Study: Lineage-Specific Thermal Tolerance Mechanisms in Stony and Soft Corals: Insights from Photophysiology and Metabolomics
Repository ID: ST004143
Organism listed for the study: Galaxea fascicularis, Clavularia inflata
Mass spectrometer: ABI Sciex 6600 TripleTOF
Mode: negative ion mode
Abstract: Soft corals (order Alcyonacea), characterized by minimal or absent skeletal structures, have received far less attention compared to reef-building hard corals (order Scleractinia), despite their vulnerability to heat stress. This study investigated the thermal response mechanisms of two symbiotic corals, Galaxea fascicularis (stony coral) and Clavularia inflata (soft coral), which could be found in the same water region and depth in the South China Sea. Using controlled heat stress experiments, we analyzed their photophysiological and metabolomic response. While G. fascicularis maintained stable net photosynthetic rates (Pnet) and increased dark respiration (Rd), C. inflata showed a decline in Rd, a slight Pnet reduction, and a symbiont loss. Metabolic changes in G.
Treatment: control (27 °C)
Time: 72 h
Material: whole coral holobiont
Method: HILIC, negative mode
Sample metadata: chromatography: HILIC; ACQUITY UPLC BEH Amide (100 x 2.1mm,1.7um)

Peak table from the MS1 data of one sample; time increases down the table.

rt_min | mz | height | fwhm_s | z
2.25 | 921.5525 | 1.3e4 | 19 | 1
2.25 | 765.5485 | 6.9e3 | 10 | -
2.25 | 309.1325 | 6.3e3 | 25 | -
2.25 | 969.5204 | 6.3e3 | 6 | -
2.25 | 924.6466 | 5.9e3 | 4 | 1
2.25 | 907.5716 | 4.7e3 | 6 | -
2.25 | 909.5585 | 4.6e3 | 9 | -
2.25 | 922.6305 | 3.8e3 | 4 | -
2.25 | 773.5222 | 3.4e3 | 3 | -
2.25 | 873.5853 | 3.1e3 | 4 | -
2.25 | 990.5457 | 1.8e3 | 6 | -
2.25 | 733.5087 | 1.7e3 | 6 | -
2.25 | 553.5147 | 1.6e3 | 9 | -
2.25 | 888.5729 | 1.5e3 | 10 | -
2.26 | 942.5698 | 1.5e4 | 6 | 1
2.26 | 535.3000 | 1.2e4 | 12 | 1
2.26 | 904.5868 | 1.2e4 | 4 | 1
2.26 | 885.6361 | 6.7e3 | 10 | -
2.26 | 899.6173 | 6.0e3 | 4 | 1
2.26 | 559.2970 | 6.0e3 | 15 | -
2.26 | 758.4924 | 5.8e3 | 6 | 1
2.26 | 876.6100 | 5.6e3 | 7 | 1
2.26 | 890.5868 | 5.4e3 | 4 | 1
2.26 | 924.5620 | 5.0e3 | 6 | -
2.26 | 886.6276 | 3.7e3 | 8 | -
2.26 | 983.6212 | 3.6e3 | 4 | 1
2.26 | 851.8962 | 1.6e3 | 4 | -
2.27 | 894.6154 | 2.6e4 | 6 | 1
2.27 | 822.5635 | 1.0e4 | 10 | 1
2.27 | 940.5585 | 9.4e3 | 4 | -
2.27 | 941.5764 | 9.3e3 | 5 | -
2.27 | 928.5837 | 7.2e3 | 4 | 1
2.27 | 748.1480 | 6.9e3 | 4 | 1
2.27 | 939.5822 | 6.3e3 | 4 | -
2.27 | 746.1382 | 4.7e3 | 4 | 1
2.27 | 863.5655 | 3.4e3 | 8 | -
2.27 | 977.5851 | 3.4e3 | 5 | -
2.27 | 981.6045 | 2.6e3 | 4 | -
2.28 | 831.5799 | 2.1e4 | 8 | -
2.28 | 902.5711 | 2.0e4 | 4 | 1
2.28 | 610.3317 | 7.0e3 | 4 | 1
2.28 | 785.5064 | 6.6e3 | 3 | 1
2.28 | 910.5647 | 5.6e3 | 7 | -
2.28 | 955.5957 | 4.9e3 | 5 | 1
2.28 | 956.5929 | 4.6e3 | 4 | -
2.28 | 950.5521 | 3.6e3 | 4 | 1
2.28 | 926.5719 | 3.6e3 | 6 | 1
2.28 | 898.5477 | 3.2e3 | 6 | -
2.28 | 509.2921 | 2.4e3 | 4 | -
2.28 | 953.5800 | 2.0e3 | 4 | 1
2.29 | 914.5381 | 2.4e4 | 6 | 1
2.29 | 734.5086 | 1.9e4 | 4 | 1
2.29 | 720.2083 | 1.7e4 | 4 | 1
2.29 | 913.5475 | 1.5e4 | 6 | -
2.29 | 836.5662 | 8.6e3 | 6 | -
2.29 | 911.5661 | 8.6e3 | 6 | -
2.29 | 822.4345 | 6.2e3 | 5 | 1
2.29 | 872.5856 | 6.1e3 | 5 | -
2.29 | 508.3021 | 5.1e3 | 5 | -
2.29 | 636.4224 | 4.1e3 | 4 | -
2.29 | 723.2658 | 3.4e3 | 3 | -
2.29 | 946.5688 | 2.8e3 | 4 | -
2.29 | 719.4714 | 2.5e3 | 6 | -
2.29 | 847.5742 | 2.4e3 | 6 | -
2.29 | 1076.7459 | 2.3e3 | 4 | -
2.29 | 990.6406 | 2.3e3 | 3 | -
2.29 | 1074.7324 | 2.1e3 | 3 | -
2.29 | 907.5345 | 2.1e3 | 4 | 1
2.30 | 788.5204 | 1.7e4 | 4 | 1
2.30 | 766.5518 | 1.6e4 | 3 | -
2.30 | 765.5353 | 1.1e4 | 9 | -
2.30 | 912.5313 | 1.1e4 | 4 | -
2.30 | 871.5944 | 1.1e4 | 8 | -
2.30 | 809.5755 | 1.0e4 | 4 | -
2.30 | 730.4636 | 9.7e3 | 6 | 1
2.30 | 681.4806 | 7.6e3 | 6 | 1
2.30 | 949.5542 | 7.5e3 | 4 | 1
2.30 | 707.4976 | 7.5e3 | 4 | -
2.30 | 896.5269 | 7.3e3 | 6 | -
2.30 | 708.4965 | 6.8e3 | 4 | -
2.30 | 900.5591 | 6.5e3 | 5 | 1
2.30 | 718.1984 | 6.4e3 | 3 | 1
2.30 | 709.5100 | 4.7e3 | 10 | -
2.30 | 679.4667 | 4.2e3 | 4 | 1
2.30 | 1070.6494 | 4.2e3 | 4 | 1
2.30 | 823.9546 | 3.9e3 | 5 | -
2.30 | 806.6035 | 3.8e3 | 3 | -
2.30 | 745.4880 | 3.6e3 | 5 | -
2.30 | 947.5433 | 3.2e3 | 6 | -
2.30 | 718.4786 | 3.1e3 | 4 | -
2.30 | 622.3877 | 2.5e3 | 4 | -
2.30 | 769.5383 | 2.4e3 | 6 | -
2.30 | 750.1543 | 2.0e3 | 6 | -
2.30 | 560.3062 | 1.9e3 | 11 | -
2.30 | 741.5010 | 1.7e3 | 6 | -
2.31 | 810.5609 | 2.3e4 | 4 | -
2.31 | 811.5571 | 2.0e4 | 5 | -
2.31 | 705.4816 | 3.4e3 | 4 | 1
2.31 | 821.9478 | 2.9e3 | 3 | 1
2.31 | 874.5927 | 2.7e3 | 7 | -
2.31 | 968.5955 | 2.7e3 | 15 | -
2.32 | 694.4759 | 6.6e3 | 4 | 1
2.32 | 916.5521 | 4.9e3 | 9 | 1
2.32 | 760.5091 | 3.9e3 | 7 | -
2.32 | 696.4896 | 3.3e3 | 4 | -
2.32 | 159.0286 | 2.3e3 | 13 | -
2.32 | 545.2847 | 1.7e3 | 15 | -
2.32 | 656.4729 | 1.5e3 | 7 | -
2.33 | 683.5520 | 9.4e3 | 4 | 1
2.33 | 762.5068 | 6.5e3 | 4 | -
2.33 | 782.5323 | 6.2e3 | 8 | 1
2.33 | 886.6068 | 3.9e3 | 4 | -
2.33 | 924.6321 | 2.5e3 | 4 | -
2.33 | 970.5797 | 2.4e3 | 6 | -
2.33 | 910.6044 | 2.0e3 | 4 | -
2.33 | 781.5148 | 2.0e3 | 5 | -
2.33 | 594.3592 | 2.0e3 | 10 | -
2.34 | 740.5116 | 9.1e3 | 6 | 1
2.34 | 521.2846 | 9.0e3 | 9 | 1
2.34 | 768.5418 | 8.2e3 | 4 | -
2.34 | 698.5137 | 6.0e3 | 4 | -
2.34 | 686.5209 | 3.4e3 | 4 | -
2.34 | 901.6203 | 3.3e3 | 6 | -
2.34 | 112.0398 | 2.9e3 | 6 | -
2.34 | 572.3665 | 2.3e3 | 8 | -
2.34 | 626.4141 | 2.2e3 | 8 | -
2.34 | 685.5139 | 2.1e3 | 4 | -
2.34 | 542.2712 | 1.8e3 | 6 | -
2.34 | 267.0711 | 1.7e3 | 6 | -
2.35 | 646.4402 | 2.2e4 | 6 | 1
2.35 | 527.2510 | 1.8e4 | 7 | 1
2.35 | 628.4297 | 1.7e4 | 7 | 1
2.35 | 655.5210 | 1.5e4 | 4 | 1
2.35 | 600.3982 | 1.3e4 | 9 | 1
2.35 | 821.5667 | 1.2e4 | 3 | -
2.35 | 754.4988 | 9.2e3 | 3 | 1
2.35 | 739.5050 | 9.0e3 | 3 | -
2.35 | 641.4978 | 7.8e3 | 7 | 1
2.35 | 671.5078 | 6.6e3 | 9 | 1
2.35 | 742.5360 | 6.2e3 | 3 | 1
2.35 | 630.4445 | 5.9e3 | 9 | -
2.35 | 728.5500 | 5.7e3 | 5 | 1
2.35 | 700.5213 | 5.6e3 | 3 | -
2.35 | 730.5722 | 5.4e3 | 4 | -
2.35 | 673.4885 | 5.2e3 | 8 | -
2.35 | 479.2743 | 4.3e3 | 9 | -
2.35 | 770.5609 | 3.5e3 | 5 | -
2.35 | 197.0294 | 3.5e3 | 11 | -
2.35 | 683.5017 | 2.9e3 | 4 | -
2.35 | 644.4257 | 2.8e3 | 5 | -
2.35 | 497.2840 | 2.1e3 | 12 | -
2.35 | 593.3514 | 2.0e3 | 3 | -
2.35 | 395.1690 | 1.9e3 | 6 | -
2.35 | 234.0868 | 1.8e3 | 5 | -
2.35 | 732.4839 | 1.7e3 | 5 | -
2.35 | 693.4464 | 1.7e3 | 4 | -
2.37 | 618.4092 | 1.6e4 | 8 | 1
2.37 | 613.2248 | 1.0e4 | 3 | 1
2.37 | 786.5326 | 9.4e3 | 4 | 1
2.37 | 607.1782 | 8.0e3 | 10 | -
2.37 | 541.2608 | 6.8e3 | 6 | -
2.37 | 873.5940 | 6.4e3 | 4 | 1
2.37 | 669.4921 | 5.3e3 | 3 | -
2.37 | 480.3050 | 5.2e3 | 13 | -
2.37 | 737.4970 | 5.0e3 | 3 | -
2.37 | 702.5372 | 3.8e3 | 3 | -
2.37 | 674.4876 | 3.7e3 | 7 | -
2.37 | 699.5016 | 3.5e3 | 4 | -
2.37 | 245.0915 | 3.2e3 | 10 | -
2.37 | 631.4598 | 2.4e3 | 4 | -
2.37 | 645.4344 | 2.1e3 | 4 | -
2.37 | 253.1028 | 2.1e3 | 8 | -
2.38 | 793.5476 | 1.5e4 | 9 | -
2.38 | 716.5181 | 5.1e3 | 4 | -
2.38 | 347.1337 | 3.6e3 | 11 | -
2.38 | 914.5656 | 2.5e3 | 4 | -
2.38 | 906.5684 | 2.4e3 | 4 | -
2.38 | 317.0745 | 1.6e3 | 14 | -
2.39 | 785.5447 | 9.7e3 | 6 | -
2.39 | 494.3207 | 8.1e3 | 4 | -
2.39 | 702.4522 | 5.0e3 | 8 | 1
2.40 | 764.5400 | 2.2e4 | 4 | -
2.40 | 648.4545 | 7.8e3 | 7 | 1
2.40 | 1147.5802 | 5.3e3 | 4 | 1
2.40 | 174.0426 | 4.9e3 | 13 | -
2.40 | 767.5207 | 4.6e3 | 4 | -
2.40 | 609.1846 | 3.1e3 | 6 | -
2.40 | 60.0172 | 2.6e3 | 70 | -
2.40 | 168.9989 | 2.1e3 | 4 | -
2.40 | 604.2537 | 1.9e3 | 3 | -
2.40 | 606.2724 | 1.8e3 | 3 | -
2.40 | 159.0141 | 1.8e3 | 3 | -
2.40 | 621.2669 | 1.5e3 | 6 | -
2.41 | 242.0690 | 1.8e4 | 6 | 1
2.41 | 770.4932 | 1.2e4 | 6 | 1
2.41 | 483.2689 | 9.2e3 | 10 | 1
2.41 | 203.0224 | 5.5e3 | 13 | -
2.41 | 141.0161 | 5.2e3 | 9 | -
2.41 | 670.2069 | 5.1e3 | 6 | -
2.41 | 245.0430 | 4.1e3 | 4 | -
2.41 | 174.9917 | 3.4e3 | 6 | -
2.41 | 257.0448 | 3.3e3 | 4 | -
2.41 | 738.3355 | 2.8e3 | 6 | -
2.41 | 430.1326 | 2.6e3 | 4 | -
2.41 | 888.6208 | 2.5e3 | 7 | -
2.41 | 908.5451 | 2.3e3 | 4 | -
2.41 | 175.0494 | 2.2e3 | 13 | -
2.41 | 270.0628 | 2.2e3 | 3 | -
2.41 | 756.5195 | 2.1e3 | 3 | -
2.41 | 282.0630 | 2.1e3 | 3 | -
2.41 | 122.9755 | 1.7e3 | 6 | -
2.42 | 217.0019 | 2.3e4 | 10 | 1
2.42 | 582.3718 | 1.0e4 | 10 | 1
2.42 | 194.0478 | 9.3e3 | 4 | -
2.42 | 202.0261 | 6.3e3 | 11 | -
2.42 | 587.5010 | 5.7e3 | 4 | 1
2.42 | 236.9910 | 4.9e3 | 6 | -
2.42 | 627.2798 | 3.9e3 | 6 | -
2.42 | 161.9676 | 3.7e3 | 14 | -
2.42 | 1073.5666 | 3.1e3 | 4 | -
2.42 | 1099.5815 | 3.0e3 | 3 | -
2.42 | 934.6299 | 2.3e3 | 4 | -
2.42 | 750.3323 | 2.2e3 | 4 | -
2.42 | 905.5262 | 1.6e3 | 8 | -
2.43 | 1072.5783 | 4.0e3 | 3 | -
2.43 | 1039.5395 | 3.2e3 | 4 | -
2.43 | 149.0441 | 2.6e3 | 7 | -
2.43 | 651.2862 | 2.2e3 | 4 | -
2.43 | 131.0707 | 2.1e3 | 4 | -
2.43 | 986.5778 | 2.0e3 | 8 | -
2.43 | 758.5619 | 1.9e3 | 6 | -
2.44 | 1043.5827 | 2.2e4 | 7 | 1
2.44 | 774.5214 | 2.2e4 | 8 | 1
2.44 | 983.5652 | 1.7e4 | 7 | 1
2.44 | 964.6760 | 1.5e4 | 4 | 1
2.44 | 568.3921 | 7.9e3 | 8 | 1
2.44 | 1009.5800 | 7.5e3 | 5 | 1
2.44 | 141.0549 | 7.1e3 | 6 | -
2.44 | 876.6207 | 6.7e3 | 6 | 1
2.44 | 554.3412 | 5.6e3 | 9 | -
2.44 | 577.2364 | 3.7e3 | 8 | -
2.44 | 962.6616 | 3.2e3 | 4 | 1
2.44 | 1039.5463 | 3.1e3 | 4 | -
2.44 | 579.2489 | 2.8e3 | 6 | -
2.44 | 1033.5487 | 2.0e3 | 10 | -
2.44 | 125.8990 | 1.5e3 | 12 | -
2.45 | 848.5656 | 1.2e4 | 4 | -
2.45 | 699.3539 | 1.1e4 | 10 | -
2.45 | 978.6564 | 7.7e3 | 3 | 1
2.45 | 627.2064 | 4.8e3 | 4 | -
2.45 | 849.5794 | 4.6e3 | 11 | -
2.45 | 559.4672 | 4.0e3 | 4 | -
2.45 | 673.3375 | 3.6e3 | 6 | -
2.45 | 655.3275 | 2.8e3 | 8 | -
2.45 | 96.9597 | 2.6e3 | 7 | -
2.45 | 138.0552 | 2.5e3 | 5 | -
2.45 | 123.9012 | 2.2e3 | 11 | -
2.45 | 657.2416 | 2.1e3 | 10 | -
2.45 | 681.3427 | 2.0e3 | 7 | -
2.45 | 619.2820 | 1.7e3 | 8 | -
2.46 | 182.0453 | 1.9e4 | 8 | 1
2.46 | 495.4361 | 8.0e3 | 6 | 1
2.46 | 1069.6017 | 8.0e3 | 6 | 1
2.46 | 218.0237 | 7.3e3 | 3 | -
2.46 | 228.9931 | 7.1e3 | 20 | -
2.46 | 1176.5802 | 6.7e3 | 4 | 1
2.46 | 940.6301 | 6.1e3 | 4 | -
2.46 | 509.2836 | 5.5e3 | 10 | -
2.46 | 800.5351 | 4.9e3 | 5 | 1
2.46 | 1150.5697 | 4.0e3 | 3 | -
2.46 | 710.5479 | 3.4e3 | 6 | -
2.46 | 337.1202 | 3.3e3 | 9 | -
2.46 | 1031.5765 | 1.8e3 | 8 | -
2.47 | 802.5473 | 1.5e4 | 5 | -
2.47 | 230.0241 | 1.0e4 | 5 | -
2.47 | 226.0325 | 6.8e3 | 4 | -
2.47 | 716.4444 | 6.1e3 | 4 | 1
2.47 | 1188.5763 | 5.4e3 | 4 | 1
2.47 | 747.4955 | 4.8e3 | 4 | -
2.47 | 507.4358 | 3.9e3 | 6 | -
2.47 | 232.0215 | 3.8e3 | 5 | -
2.47 | 962.5810 | 3.0e3 | 8 | -
2.47 | 220.0216 | 2.2e3 | 3 | -
2.47 | 493.4224 | 2.2e3 | 4 | -
2.47 | 378.9944 | 2.1e3 | 4 | -
2.47 | 369.2247 | 2.0e3 | 12 | -
2.47 | 1174.5671 | 1.9e3 | 3 | -
2.47 | 1186.5753 | 1.8e3 | 3 | -
2.48 | 226.9950 | 1.9e4 | 20 | -
2.48 | 950.6257 | 1.3e4 | 4 | 1
2.48 | 926.5812 | 1.1e4 | 2 | -
2.48 | 191.0187 | 8.1e3 | 21 | -
2.48 | 466.1067 | 8.1e3 | 4 | -
2.48 | 698.5514 | 6.2e3 | 5 | 1
2.48 | 381.1888 | 5.7e3 | 13 | -
2.48 | 365.1938 | 5.4e3 | 13 | -
2.48 | 928.5774 | 5.1e3 | 3 | -
2.48 | 333.1175 | 3.7e3 | 6 | -
2.48 | 701.1575 | 3.5e3 | 4 | -
2.48 | 383.2045 | 3.0e3 | 8 | -
2.48 | 228.0042 | 2.8e3 | 7 | -
2.48 | 208.9852 | 2.7e3 | 7 | -
2.48 | 303.1355 | 2.6e3 | 8 | -
2.48 | 468.1054 | 2.4e3 | 4 | -
2.48 | 389.2007 | 2.3e3 | 4 | -
2.48 | 513.2666 | 2.2e3 | 10 | -
2.48 | 703.1628 | 2.2e3 | 3 | -
2.48 | 407.2040 | 2.0e3 | 14 | -
2.48 | 397.1824 | 2.0e3 | 8 | -
2.48 | 393.2237 | 2.0e3 | 8 | -
2.48 | 1162.5688 | 1.8e3 | 4 | -
2.48 | 387.1906 | 1.6e3 | 4 | -
2.49 | 818.5658 | 1.4e4 | 4 | -
2.49 | 835.5794 | 1.1e4 | 6 | 1
2.49 | 367.2096 | 7.9e3 | 12 | 1
2.49 | 537.4825 | 4.8e3 | 5 | -
2.49 | 985.5760 | 4.6e3 | 8 | -
2.49 | 740.5984 | 4.3e3 | 6 | -
2.49 | 908.6139 | 4.0e3 | 5 | -
2.49 | 674.5058 | 3.9e3 | 3 | -
2.49 | 224.0310 | 3.1e3 | 8 | -
2.49 | 593.2304 | 3.0e3 | 10 | -
2.49 | 710.4832 | 2.7e3 | 5 | -
2.49 | 479.4050 | 2.6e3 | 5 | -
2.49 | 395.1673 | 2.0e3 | 6 | -
2.49 | 1077.5030 | 1.9e3 | 5 | -
2.49 | 535.4676 | 1.9e3 | 4 | -
2.49 | 751.5355 | 1.9e3 | 4 | -
2.49 | 595.2392 | 1.6e3 | 4 | -
2.50 | 325.1997 | 1.1e4 | 18 | 1
2.50 | 884.5712 | 6.5e3 | 3 | 1
2.50 | 494.1765 | 6.2e3 | 5 | 1
2.50 | 896.6087 | 6.1e3 | 4 | 1
2.50 | 670.1833 | 6.1e3 | 5 | 3
2.50 | 1029.5680 | 6.0e3 | 8 | 1
2.50 | 847.6152 | 5.8e3 | 4 | -
2.50 | 920.6463 | 4.8e3 | 4 | -
2.50 | 546.3419 | 3.1e3 | 6 | -
2.50 | 700.3526 | 2.9e3 | 3 | -
2.50 | 716.5493 | 2.3e3 | 4 | -
2.50 | 327.0466 | 2.2e3 | 4 | -
2.50 | 754.5254 | 2.1e3 | 4 | -
2.50 | 1032.5513 | 2.0e3 | 4 | -
2.50 | 686.5063 | 1.7e3 | 3 | -
2.50 | 397.1378 | 1.6e3 | 5 | -
2.50 | 753.5327 | 1.6e3 | 3 | -
2.51 | 481.2536 | 9.9e3 | 4 | -
2.51 | 467.4064 | 8.9e3 | 5 | 1
2.51 | 1003.5553 | 8.6e3 | 9 | 1
2.51 | 712.5658 | 6.3e3 | 6 | 1
2.51 | 226.0114 | 6.2e3 | 8 | -
2.51 | 682.4530 | 4.5e3 | 4 | -
2.51 | 1067.4568 | 4.3e3 | 6 | 1
2.51 | 393.2008 | 3.6e3 | 8 | -
2.51 | 648.4724 | 2.2e3 | 4 | -
2.52 | 535.3001 | 2.3e4 | 3 | 1
2.52 | 509.4522 | 7.6e3 | 6 | 1
2.52 | 230.1385 | 6.5e3 | 3 | -
2.52 | 1049.4712 | 5.9e3 | 6 | 1
2.52 | 688.5213 | 5.6e3 | 4 | 1
2.52 | 724.4994 | 5.0e3 | 4 | 1
2.52 | 1067.4480 | 4.8e3 | 6 | 1
2.52 | 646.4762 | 4.7e3 | 4 | -
2.52 | 988.3481 | 4.0e3 | 5 | 1
2.52 | 1087.4423 | 3.9e3 | 6 | 1
2.52 | 684.4515 | 2.8e3 | 3 | -
2.52 | 343.0354 | 2.7e3 | 7 | -
2.52 | 807.5641 | 2.4e3 | 9 | -
2.53 | 1051.4831 | 2.1e4 | 6 | 1
2.53 | 990.3567 | 1.6e4 | 5 | 1
2.53 | 559.2975 | 1.0e4 | 3 | -
2.53 | 1089.4483 | 4.8e3 | 5 | 1
2.53 | 744.2325 | 4.3e3 | 4 | -
2.53 | 1103.4279 | 3.6e3 | 6 | 1
2.53 | 1128.5851 | 2.9e3 | 3 | -
2.53 | 1107.4245 | 2.3e3 | 3 | -
2.55 | 664.4494 | 7.3e3 | 4 | -
2.55 | 361.1760 | 7.0e3 | 4 | -
2.55 | 532.2974 | 2.1e3 | 4 | -
2.55 | 684.5374 | 1.8e3 | 4 | -
2.56 | 929.5199 | 2.6e4 | 8 | 1
2.56 | 758.4936 | 2.3e4 | 4 | 1
2.56 | 935.5658 | 1.5e4 | 11 | 1
2.56 | 819.5538 | 6.9e3 | 2 | -
2.56 | 481.4227 | 3.9e3 | 5 | -
2.56 | 1043.4447 | 3.5e3 | 3 | -
2.56 | 963.4832 | 2.7e3 | 5 | 1
2.56 | 962.4157 | 2.4e3 | 3 | -
2.56 | 611.2368 | 1.8e3 | 8 | -
2.56 | 1031.4833 | 1.5e3 | 6 | -
2.57 | 1025.4714 | 1.9e4 | 4 | 1
2.57 | 964.4236 | 1.3e4 | 4 | -
2.57 | 898.5914 | 5.4e3 | 7 | -
2.57 | 1079.4063 | 3.8e3 | 3 | 1
2.57 | 546.3446 | 3.1e3 | 5 | 1
2.57 | 1083.4262 | 2.4e3 | 3 | -
2.58 | 211.1077 | 6.4e3 | 4 | -
2.58 | 1028.4664 | 5.1e3 | 6 | -
2.58 | 1077.4136 | 4.9e3 | 3 | -
2.58 | 978.5411 | 4.3e3 | 6 | -
